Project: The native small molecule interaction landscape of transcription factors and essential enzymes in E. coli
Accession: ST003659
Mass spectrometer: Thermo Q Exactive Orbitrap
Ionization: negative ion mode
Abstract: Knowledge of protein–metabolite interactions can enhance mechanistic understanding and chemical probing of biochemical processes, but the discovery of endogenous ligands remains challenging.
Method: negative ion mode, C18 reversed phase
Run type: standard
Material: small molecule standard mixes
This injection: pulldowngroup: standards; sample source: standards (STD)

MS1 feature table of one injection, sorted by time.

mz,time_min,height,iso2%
431.264,8.84,4.5e4,-
545.296,8.86,4.5e4,-
399.165,8.86,3.7e4,-
229.180,8.87,4.1e4,-
353.197,8.87,4.1e4,-
374.190,8.87,3.9e4,-
581.317,8.91,5.1e4,-
533.332,8.91,4.6e4,-
363.202,8.91,4.2e4,-
242.220,8.91,4.0e4,-
493.301,8.91,3.7e4,-
367.175,8.91,3.7e4,-
228.204,8.91,3.7e4,-
341.123,8.91,3.7e4,-
305.160,8.91,3.6e4,-
413.181,8.93,4.6e4,-
369.155,8.93,4.5e4,-
301.202,8.93,4.3e4,-
393.213,8.93,4.3e4,-
403.233,8.93,4.2e4,-
437.399,8.93,3.8e4,-
511.293,8.93,3.7e4,-
549.291,8.94,4.1e4,-
375.238,8.96,4.7e4,-
555.213,8.96,3.3e4,-
540.844,8.98,6.7e4,-
285.040,8.98,4.8e4,-
648.851,8.98,4.7e4,-
245.139,8.98,4.2e4,-
608.832,8.98,3.6e4,-
494.908,8.99,5.8e4,-
764.865,8.99,4.6e4,-
214.152,8.99,4.5e4,-
197.081,8.99,4.2e4,-
460.330,9.01,3.7e4,-
479.483,9.03,5.1e4,-
397.186,9.03,4.0e4,-
382.377,9.05,6.6e4,-
290.090,9.05,5.2e4,-
299.222,9.05,4.6e4,-
